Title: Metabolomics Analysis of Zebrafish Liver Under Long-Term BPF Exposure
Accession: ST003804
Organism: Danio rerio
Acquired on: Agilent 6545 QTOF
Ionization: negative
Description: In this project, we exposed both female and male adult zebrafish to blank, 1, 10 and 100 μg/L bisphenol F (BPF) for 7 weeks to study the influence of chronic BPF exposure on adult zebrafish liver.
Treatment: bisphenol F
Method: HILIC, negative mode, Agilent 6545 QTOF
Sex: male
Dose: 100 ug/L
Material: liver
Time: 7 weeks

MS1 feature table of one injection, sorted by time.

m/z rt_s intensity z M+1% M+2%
196.0 17 3.5e2 - - -
129.0 23 2.7e2 - - -
967.0 24 3.5e2 - - -
325.0 26 3.0e2 - - -
491.0 31 2.9e2 - - -
154.9 39 3.1e2 - - -
101.0 42 3.6e2 - - -
89.0 43 2.8e2 - - -
339.2 43 2.5e2 - - -
485.1 45 2.8e2 - - -
150.0 46 3.3e2 - - -
321.2 55 2.6e2 - - -
749.6 56 3.6e2 - - -
381.3 56 2.8e2 - - -
354.2 57 3.5e2 - - -
903.5 57 3.3e2 - - -
416.8 58 3.1e2 - - -
129.1 60 3.2e2 - - -
814.5 61 3.2e2 - - -
918.6 63 3.1e2 - - -
388.2 63 3.0e2 - - -
97.0 65 3.6e2 - - -
830.6 65 2.8e2 - - -
518.3 69 3.2e2 - - -
966.0 69 2.9e2 - - -
220.1 70 3.2e2 - - -
873.7 70 2.8e2 - - -
735.5 73 3.5e2 - - -
147.0 79 3.6e2 - - -
742.4 81 3.5e2 - - -
485.1 86 2.8e2 - - -
560.9 87 3.5e2 - - -
499.2 89 3.0e2 - - -
284.3 96 3.1e2 - - -
336.9 100 2.6e2 - - -
763.5 102 3.5e2 - - -
966.0 102 3.4e2 - - -
892.6 102 3.0e2 - - -
198.0 102 2.9e2 - - -
203.9 102 2.7e2 - - -
850.5 103 2.8e2 - - -
885.5 103 2.5e2 - - -
69.0 107 3.2e2 - - -
265.1 108 2.8e2 - - -
123.9 112 2.9e2 - - -
467.3 118 3.3e2 - - -
171.1 118 2.9e2 - - -
339.2 119 2.7e2 - - -
420.1 126 3.3e2 - - -
123.9 130 3.5e2 - - -
73.0 133 3.5e2 - - -
966.0 136 3.3e2 - - -
627.4 145 3.6e2 - - -
284.3 153 3.5e2 - - -
187.0 158 2.7e2 - - -
71.0 161 2.8e2 - - -
150.0 165 3.2e2 - - -
302.1 168 3.4e2 - - -
477.2 169 3.3e2 - - -
256.2 169 3.0e2 - - -
966.0 171 2.8e2 - - -
123.9 179 3.1e2 - - -
103.0 180 3.4e2 - - -
594.2 182 3.3e2 - - -
171.1 182 3.1e2 - - -
966.0 183 2.9e2 - - -
297.2 184 3.5e2 - - -
208.9 184 2.8e2 - - -
751.2 186 3.4e2 - - -
587.2 187 2.6e2 - - -
85.0 188 2.5e2 - - -
243.1 189 3.0e2 - - -
281.0 194 2.9e2 - - -
351.0 195 3.4e2 - - -
966.0 200 3.1e2 - - -
966.0 211 2.5e2 - - -
403.9 215 3.1e2 - - -
123.9 219 3.3e2 - - -
85.0 219 3.1e2 - - -
154.9 225 3.5e2 - - -
966.0 228 2.6e2 - - -
194.0 229 3.1e2 - - -
338.0 233 3.5e2 - - -
966.0 245 2.4e2 - - -
97.0 248 3.2e2 - - -
118.1 248 2.6e2 - - -
188.1 250 3.5e2 - - -
183.0 256 2.7e2 - - -
311.2 264 2.9e2 - - -
89.0 266 3.0e2 - - -
277.0 267 3.0e2 - - -
157.1 271 3.6e2 - - -
173.1 271 3.4e2 - - -
101.0 278 3.4e2 - - -
92.0 278 3.0e2 - - -
87.0 279 3.2e2 - - -
311.2 282 3.5e2 - - -
101.1 288 2.9e2 - - -
258.9 289 3.2e2 - - -
136.9 289 2.7e2 - - -
236.1 290 3.2e2 - - -
92.9 291 3.2e2 - - -
163.0 296 3.5e2 - - -
143.1 296 3.4e2 - - -
311.2 298 3.0e2 - - -
128.0 299 2.4e2 - - -
87.0 301 3.5e2 - - -
81.0 301 3.4e2 - - -
215.1 305 3.5e2 - - -
229.1 305 2.5e2 - - -
361.0 308 3.3e2 - - -
311.2 308 3.1e2 - - -
272.9 311 3.1e2 - - -
123.9 312 3.0e2 - - -
105.9 318 2.7e2 - - -
157.1 319 2.6e2 - - -
181.1 322 2.6e2 - - -
168.1 326 3.3e2 - - -
307.0 328 3.5e2 - - -
157.1 329 2.6e2 - - -
90.0 337 3.4e2 - - -
425.1 339 3.4e2 - - -
181.1 339 2.9e2 - - -
417.2 340 3.6e2 - - -
209.0 340 2.5e2 - - -
237.1 341 3.5e2 - - -
173.1 342 3.5e2 - - -
325.2 342 2.5e2 - - -
239.0 346 3.2e2 - - -
85.0 347 3.0e2 - - -
105.9 348 3.5e2 - - -
191.1 350 3.3e2 - - -
157.1 351 3.2e2 - - -
120.0 352 3.5e2 - - -
121.0 353 2.7e2 - - -
157.1 378 3.0e2 - - -
175.0 379 3.1e2 - - -
237.1 380 3.4e2 - - -
157.1 384 2.6e2 - - -
128.0 386 3.5e2 - - -
121.0 387 3.0e2 - - -
277.1 388 3.5e2 - - -
143.1 389 3.1e2 - - -
157.1 390 3.3e2 - - -
286.1 392 3.6e2 - - -
173.0 394 3.3e2 - - -
157.1 395 3.1e2 - - -
143.1 398 3.5e2 - - -
157.1 400 2.6e2 - - -
328.1 401 3.0e2 - - -
809.2 406 2.9e2 - - -
118.1 417 3.5e2 - - -
560.9 422 3.5e2 - - -
157.1 424 3.5e2 - - -
209.0 426 3.0e2 - - -
115.1 429 3.3e2 - - -
129.0 430 3.0e2 - - -
175.0 430 2.6e2 - - -
173.0 432 3.1e2 - - -
143.1 435 3.5e2 - - -
487.1 437 3.5e2 - - -
81.0 437 3.2e2 - - -
121.0 442 3.1e2 - - -
191.0 446 3.0e2 - - -
196.9 450 3.2e2 - - -
145.0 456 3.3e2 - - -
157.1 459 2.9e2 - - -
560.9 475 2.3e2 - - -
77.0 478 3.5e2 - - -
81.0 480 3.1e2 - - -
143.1 484 3.0e2 - - -
143.9 488 3.2e2 - - -
216.9 496 3.3e2 - - -
560.9 498 2.7e2 - - -
157.1 500 2.4e2 - - -
143.1 504 2.4e2 - - -
166.1 505 3.5e2 - - -
293.2 516 3.3e2 - - -
483.0 517 3.3e2 - - -
143.1 518 3.3e2 - - -
154.9 522 3.3e2 - - -
115.1 535 3.4e2 - - -
228.9 536 2.9e2 - - -
143.1 537 2.7e2 - - -
157.1 541 3.0e2 - - -
115.1 562 3.0e2 - - -
157.1 562 2.8e2 - - -
154.9 588 3.2e2 - - -
115.1 598 2.9e2 - - -
560.9 599 2.8e2 - - -
123.9 600 3.1e2 - - -
560.9 624 3.1e2 - - -
107.9 629 3.1e2 - - -
115.1 630 3.2e2 - - -
97.0 642 2.6e2 - - -
143.1 646 2.6e2 - - -
157.1 652 2.5e2 - - -
89.0 656 2.7e2 - - -
123.9 680 2.5e2 - - -
107.9 682 2.8e2 - - -
